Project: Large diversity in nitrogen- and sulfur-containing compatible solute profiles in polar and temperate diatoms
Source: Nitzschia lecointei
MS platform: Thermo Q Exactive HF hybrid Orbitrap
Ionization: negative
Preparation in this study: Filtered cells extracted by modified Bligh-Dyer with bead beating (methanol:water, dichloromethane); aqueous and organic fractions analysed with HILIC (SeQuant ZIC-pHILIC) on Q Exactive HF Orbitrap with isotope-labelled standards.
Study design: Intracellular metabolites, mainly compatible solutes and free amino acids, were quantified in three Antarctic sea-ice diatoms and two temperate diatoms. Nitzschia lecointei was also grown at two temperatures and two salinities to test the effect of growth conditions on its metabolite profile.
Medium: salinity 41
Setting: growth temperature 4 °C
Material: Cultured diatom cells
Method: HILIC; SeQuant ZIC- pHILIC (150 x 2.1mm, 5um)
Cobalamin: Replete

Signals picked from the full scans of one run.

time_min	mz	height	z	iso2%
10.86	210.931	3.2e5	-	-
10.86	117.928	1.3e5	-	-
10.86	80.011	1.1e5	-	-
10.88	156.943	4.4e5	-	-
10.88	222.915	3.0e5	-	-
10.88	171.012	2.1e5	-	-
10.88	286.912	1.7e5	-	-
10.88	188.939	1.3e5	-	-
10.89	60.869	7.2e5	-	-
10.89	227.539	2.0e5	-	-
10.91	194.940	2.6e5	-	-
10.92	235.954	1.5e5	-	-
10.94	202.083	2.1e5	-	-
10.94	78.966	1.7e5	-	-
10.96	120.056	5.5e5	-	-
10.96	89.023	2.1e5	-	-
10.96	262.908	1.3e5	-	-
10.97	65.013	3.7e5	-	-
10.97	162.959	1.8e5	-	-
10.97	112.998	1.4e5	-	-
10.99	61.027	2.6e5	-	-
11.00	61.004	3.3e5	-	-
11.00	60.979	2.4e5	-	-
11.00	404.560	2.1e5	-	-
11.00	448.232	1.7e5	-	-
11.00	143.107	1.6e5	-	-
11.00	157.012	8.5e4	-	-
11.02	187.061	2.1e5	-	-
11.02	122.967	1.2e5	-	-
11.04	177.041	2.2e5	-	-
11.04	414.248	1.8e5	-	-
11.04	156.062	1.5e5	-	-
11.04	148.952	1.3e5	-	-
11.05	150.937	1.6e5	-	-
11.07	93.045	1.6e5	-	-
11.07	134.894	1.3e5	-	-
11.07	72.992	9.3e4	-	-
11.10	227.537	2.1e5	-	-
11.10	130.050	1.9e5	-	-
11.10	61.017	1.8e5	-	-
11.10	228.932	1.2e5	-	-
11.11	207.051	3.4e5	-	-
11.11	61.027	2.8e5	-	-
11.11	61.010	1.5e5	-	-
11.13	91.058	4.3e5	-	-
11.13	111.055	2.4e5	-	-
11.13	124.051	1.9e5	-	-
11.13	128.034	1.6e5	-	-
11.14	176.043	1.4e5	-	-
11.14	147.067	1.2e5	-	-
11.16	213.087	1.1e5	-	-
11.19	294.155	3.4e5	-	-
11.19	161.056	1.5e5	-	-
11.21	191.019	1.8e5	-	-
11.21	60.967	1.7e5	-	-
11.21	316.137	1.6e5	-	-
11.21	122.967	1.4e5	-	-
11.21	146.072	8.8e4	-	-
11.22	102.055	9.4e4	-	-
11.22	148.952	9.1e4	-	-
11.25	115.075	1.7e5	-	-
11.28	80.916	1.4e5	-	-
11.28	64.000	1.3e5	-	-
11.28	80.011	1.2e5	-	-
11.30	112.039	1.1e5	-	-
11.31	96.984	1.1e5	-	-
11.31	137.940	1.0e5	-	-
11.33	359.184	2.8e5	-	-
11.33	61.004	2.2e5	-	-
11.33	153.027	2.0e5	-	-
11.33	207.036	1.4e5	-	-
11.33	125.899	1.1e5	-	-
11.33	359.170	1.1e5	-	-
11.33	72.992	8.1e4	-	-
11.34	118.040	7.0e5	-	-
11.34	157.051	6.7e5	-	-
11.34	105.045	6.6e5	-	-
11.34	130.040	5.8e5	-	-
11.34	148.051	5.6e5	-	-
11.34	171.067	5.5e5	-	-
11.34	159.067	4.7e5	-	-
11.34	134.035	4.4e5	-	-
11.34	133.051	4.1e5	-	-
11.34	60.957	3.2e5	-	-
11.34	95.024	2.9e5	-	-
11.34	149.046	2.6e5	-	-
11.34	144.056	2.1e5	-	-
11.34	190.073	1.8e5	-	-
11.34	116.024	1.8e5	-	-
11.34	137.035	1.4e5	-	-
11.34	119.060	1.3e5	-	-
11.34	166.022	1.1e5	-	-
11.34	317.055	1.1e5	-	-
11.36	319.027	6.8e5	-	-
11.36	131.035	6.5e5	-	-
11.36	120.056	5.6e5	-	-
11.36	121.051	5.6e5	-	-
11.36	122.035	4.3e5	-	-
11.36	92.024	4.3e5	-	-
11.36	136.051	4.2e5	-	-
11.36	163.062	4.1e5	-	-
11.36	150.066	3.8e5	-	-
11.36	186.078	3.5e5	-	-
11.36	175.062	3.0e5	-	-
11.36	60.957	2.9e5	-	-
11.36	124.051	2.8e5	-	-
11.36	162.067	2.7e5	-	-
11.36	118.050	2.6e5	-	-
11.36	110.035	2.5e5	-	-
11.36	189.078	2.4e5	-	-
11.36	285.082	2.2e5	-	-
11.36	198.078	1.8e5	-	-
11.36	97.040	1.8e5	-	-
11.36	125.035	1.8e5	-	-
11.36	138.067	1.5e5	-	-
11.36	111.019	1.3e5	-	-
11.36	206.163	1.2e5	-	-
11.36	141.001	1.0e5	-	-
11.36	93.045	9.7e4	-	-
11.37	305.012	3.3e5	-	-
11.37	61.005	2.7e5	-	-
11.37	60.975	1.3e5	-	-
11.39	201.019	2.2e5	-	-
11.39	191.056	1.1e5	-	-
11.39	256.237	1.0e5	-	-
11.40	181.014	1.6e5	-	-
11.43	114.019	4.5e5	-	-
11.43	101.071	1.6e5	-	-
11.43	163.024	1.5e5	-	-
11.43	339.058	1.3e5	-	-
11.45	146.058	1.8e5	-	-
11.45	291.132	1.8e5	-	-
11.46	114.935	2.4e5	-	-
11.46	277.116	1.5e5	-	-
11.46	87.019	1.2e5	-	-
11.48	659.269	1.4e5	-	-
11.49	214.081	2.5e5	-	-
11.49	157.012	1.1e5	-	-
11.51	60.978	2.4e5	-	-
11.51	101.060	1.7e5	-	-
11.51	116.934	1.1e5	-	-
11.54	227.538	2.0e5	-	-
11.54	148.952	1.3e5	-	-
11.55	60.869	6.8e5	-	-
11.55	181.027	3.4e5	-	-
11.55	388.150	2.6e5	-	-
11.55	241.072	1.6e5	-	-
11.55	292.073	1.5e5	-	-
11.57	428.110	2.9e5	-	-
11.57	125.000	1.8e5	-	-
11.57	199.170	1.2e5	-	-
11.58	226.049	5.4e5	-	-
11.58	152.995	4.3e5	-	-
11.58	189.040	1.2e5	-	-
11.58	91.021	1.2e5	-	-
11.60	144.066	2.7e5	-	-
11.60	215.074	2.3e5	-	-
11.60	215.067	2.0e5	-	-
11.61	487.179	4.2e5	-	-
11.61	192.988	3.7e5	-	-
11.61	170.045	1.5e5	-	-
11.63	145.051	7.2e5	-	-
11.63	120.056	4.5e5	-	-
11.63	148.051	3.8e5	-	-
11.63	92.024	3.5e5	-	-
11.63	157.051	3.3e5	-	-
11.63	159.067	2.8e5	-	-
11.63	60.979	2.3e5	-	-
11.63	138.066	1.9e5	-	-
11.63	227.538	1.9e5	-	-
11.63	85.028	1.8e5	-	-
11.63	147.067	1.8e5	-	-
11.63	88.003	9.6e4	-	-
11.63	138.019	9.0e4	-	-
11.64	121.051	4.9e5	-	-
11.64	171.067	4.7e5	-	-
11.64	133.051	3.1e5	-	-
11.64	61.027	2.9e5	-	-
11.64	198.078	1.9e5	-	-
11.64	177.078	1.5e5	-	-
11.65	226.964	1.6e5	-	-
11.67	61.005	3.3e5	-	-
11.67	473.163	2.1e5	-	-
11.68	343.210	3.2e5	-	-
11.68	213.074	1.9e5	-	-
11.70	113.023	2.4e5	-	-
11.70	115.075	1.7e5	-	-
11.70	64.000	1.3e5	-	-
11.71	91.021	1.4e5	-	-
11.73	61.017	2.9e5	-	-
11.73	156.943	1.9e5	-	-
11.74	341.109	2.9e5	-	-
11.74	377.086	1.7e5	-	-
11.74	116.934	9.9e4	-	-
11.74	148.952	8.5e4	-	-
11.76	154.947	5.4e5	-	-
11.76	159.029	1.5e5	-	-
11.76	173.957	1.2e5	-	-
11.76	222.915	1.2e5	-	-
11.79	164.071	6.6e5	-	-
11.79	194.906	3.6e5	-	-
11.79	339.037	1.4e5	-	-
11.80	344.006	2.6e5	-	-
11.80	404.105	1.4e5	-	-
11.80	214.081	1.1e5	-	-
11.82	208.020	1.6e5	-	-
11.82	72.008	1.4e5	-	-
11.82	241.996	1.1e5	-	-
11.85	114.055	2.1e5	-	-
11.85	508.072	1.7e5	-	-
11.87	198.078	1.5e5	-	-
11.87	276.019	1.1e5	-	-
11.87	87.019	9.2e4	-	-
11.88	227.535	2.1e5	-	-
11.90	486.091	3.3e5	-	-
11.90	433.160	1.3e5	-	-
11.91	202.003	3.8e5	-	-
11.91	147.067	1.6e5	-	-
11.91	173.083	1.3e5	-	-
11.91	185.083	1.2e5	-	-
11.91	143.107	1.0e5	-	-
11.93	331.046	4.7e5	-	-
11.93	60.947	4.0e5	-	-
11.93	61.036	3.4e5	-	-
11.93	337.064	3.3e5	-	-
11.93	213.073	2.6e5	-	-
11.94	114.935	3.0e5	-	-
11.94	291.084	2.2e5	-	-
11.94	172.024	1.9e5	-	-
11.96	74.024	2.4e5	-	-
11.96	147.042	1.8e5	-	-
11.96	245.971	1.5e5	-	-
11.97	131.034	6.1e5	-	-
11.97	161.045	4.2e5	-	-
11.97	476.084	3.9e5	-	-
11.97	210.008	3.6e5	-	-
11.97	61.027	3.1e5	-	-
11.97	191.019	2.6e5	-	-
11.97	353.028	2.0e5	-	-
11.97	206.163	1.8e5	-	-
11.97	171.012	1.7e5	-	-
11.97	89.023	1.2e5	-	-
11.97	175.044	1.0e5	-	-
11.99	320.011	2.1e5	-	-
11.99	99.019	1.5e5	-	-
12.00	105.045	4.7e5	-	-
12.00	87.044	2.0e5	-	-
12.00	215.052	1.8e5	-	-
12.00	662.103	1.6e5	-	-
12.00	91.054	1.2e5	-	-
12.02	163.039	3.3e5	-	-
12.02	72.008	1.3e5	-	-
12.02	88.003	1.1e5	-	-
12.03	60.957	2.5e5	-	-
12.03	60.967	2.4e5	-	-
12.03	181.050	1.8e5	-	-
12.05	171.067	4.9e5	-	-
12.05	130.040	4.9e5	-	-
12.05	90.009	4.8e5	-	-
12.05	159.067	3.6e5	-	-
12.05	187.062	2.6e5	-	-
12.05	121.040	2.3e5	-	-
12.05	149.046	2.0e5	-	-
12.05	144.056	1.9e5	-	-
12.05	173.046	1.9e5	-	-
12.05	323.047	1.1e5	-	-
12.06	61.017	3.6e5	-	-
12.06	204.051	1.3e5	-	-
12.08	301.066	4.4e5	-	-
12.08	208.020	1.3e5	-	-
12.08	148.952	1.0e5	-	-
12.09	122.035	3.4e5	-	-
12.09	107.024	3.0e5	-	-
12.09	177.078	2.3e5	-	-
12.09	108.019	2.2e5	-	-
12.09	162.067	2.0e5	-	-
12.09	207.051	1.5e5	-	-
12.09	191.056	1.4e5	-	-
12.09	129.055	8.4e4	-	-
12.11	474.147	2.2e5	-	-
12.11	213.074	1.9e5	-	-
12.11	91.021	1.8e5	-	-
12.11	210.059	1.5e5	-	-
12.11	369.069	1.3e5	-	-
12.11	113.023	1.2e5	-	-
12.12	287.050	5.5e5	-	-
12.12	115.003	3.1e5	-	-
12.12	187.987	2.3e5	-	-
12.12	352.998	1.6e5	-	-
12.12	237.125	1.3e5	-	-
12.14	194.004	1.6e5	-	-
12.14	112.998	1.1e5	-	-
12.14	137.940	9.6e4	-	-
12.15	154.011	5.4e5	-	-
12.17	336.168	5.2e5	-	-
12.17	166.014	4.6e5	-	-
12.17	60.978	2.7e5	-	-
12.17	229.048	2.3e5	-	-
12.17	205.072	2.0e5	-	-
12.17	99.019	1.4e5	-	-
12.17	141.001	1.0e5	-	-
12.18	122.024	2.4e5	-	-
12.18	259.094	1.6e5	-	-
12.18	89.023	1.3e5	-	-
12.20	175.061	4.9e5	-	-
12.20	114.019	2.6e5	-	-
12.20	87.019	1.3e5	-	-
12.23	60.869	6.8e5	-	-
12.23	90.009	2.0e5	-	-
12.23	189.078	1.6e5	-	-
12.23	173.083	1.2e5	-	-
12.23	249.029	1.1e5	-	-
12.24	129.018	3.6e5	-	-
12.24	300.034	2.9e5	-	-
12.24	118.022	2.0e5	-	-
12.24	88.003	1.1e5	-	-
12.26	130.040	5.1e5	-	-
12.26	77.053	5.1e5	-	-
12.26	131.082	2.8e5	-	-
12.26	227.538	2.2e5	-	-
12.26	60.974	1.4e5	-	-
12.26	160.051	1.3e5	-	-
12.26	61.017	1.3e5	-	-
12.28	73.028	5.6e5	-	-
12.29	99.008	1.8e5	-	-
12.29	206.989	1.5e5	-	-
12.29	120.037	1.3e5	-	-
12.29	170.009	1.0e5	-	-
12.31	171.006	5.8e5	-	-
12.31	129.091	9.1e4	-	-
12.32	174.088	2.4e5	-	-
12.32	350.965	1.4e5	-	-
12.32	195.030	1.2e5	-	-
12.34	166.996	5.3e5	-	-
12.34	313.018	3.8e5	-	-
12.36	200.971	2.2e5	-	-
12.36	335.000	2.0e5	-	-
12.36	114.935	1.8e5	-	-
12.36	339.904	1.8e5	-	-
12.36	276.989	1.3e5	-	-
12.36	138.019	1.2e5	-	-
12.36	240.964	8.9e4	-	-
12.36	112.998	8.3e4	-	-
12.39	389.080	4.8e5	-	-
12.39	87.019	1.6e5	-	-
12.39	143.107	1.3e5	-	-
12.40	194.035	1.7e5	-	-
12.42	100.039	1.3e5	-	-
12.44	65.013	5.7e5	-	-
12.44	61.017	4.0e5	-	-
12.44	82.029	3.8e5	-	-
12.44	108.019	2.5e5	-	-
12.44	65.997	2.4e5	-	-
12.44	60.967	2.2e5	-	-
12.44	137.035	1.5e5	-	-
12.44	80.974	1.5e5	-	-
12.44	113.035	1.5e5	-	-
12.45	90.009	6.8e5	-	-
12.45	134.035	6.8e5	-	-
12.45	148.051	6.3e5	-	-
12.45	133.051	5.9e5	-	-
12.45	122.035	5.6e5	-	-
12.45	163.062	5.2e5	-	-
12.45	162.067	4.6e5	-	-
12.45	186.078	4.4e5	-	-
12.45	189.078	4.3e5	-	-
12.45	198.078	3.4e5	-	-
12.45	150.066	3.4e5	-	-
12.45	60.979	3.0e5	-	-
12.45	119.024	2.8e5	-	-
12.45	144.056	2.8e5	-	-
12.45	187.062	2.7e5	-	-
12.45	93.008	2.7e5	-	-
12.45	149.046	2.7e5	-	-
12.45	110.035	2.5e5	-	-
12.45	177.078	1.9e5	-	-
12.47	61.004	2.8e5	-	-
12.47	111.055	2.6e5	-	-
12.48	60.980	5.8e5	-	-
12.48	61.004	4.3e5	-	-
12.48	181.014	2.2e5	-	-
12.48	113.023	2.2e5	-	-
12.50	227.535	2.1e5	-	-
12.50	105.935	1.0e5	-	-
12.52	194.905	3.7e5	-	-
12.52	80.916	1.5e5	-	-
12.53	173.957	1.2e5	-	-
12.53	237.090	8.2e4	-	-
12.55	60.869	7.2e5	-	-
12.55	323.029	5.4e5	-	-
12.55	159.067	4.6e5	-	-
12.55	123.055	3.5e5	-	-
12.55	146.072	2.8e5	-	-
12.55	121.040	2.4e5	-	-
12.55	89.013	1.9e5	-	-
12.55	260.089	1.8e5	-	-
12.55	125.035	1.8e5	-	-
12.55	172.062	1.7e5	-	-
12.55	173.083	1.7e5	-	-
12.55	177.040	1.1e5	-	-
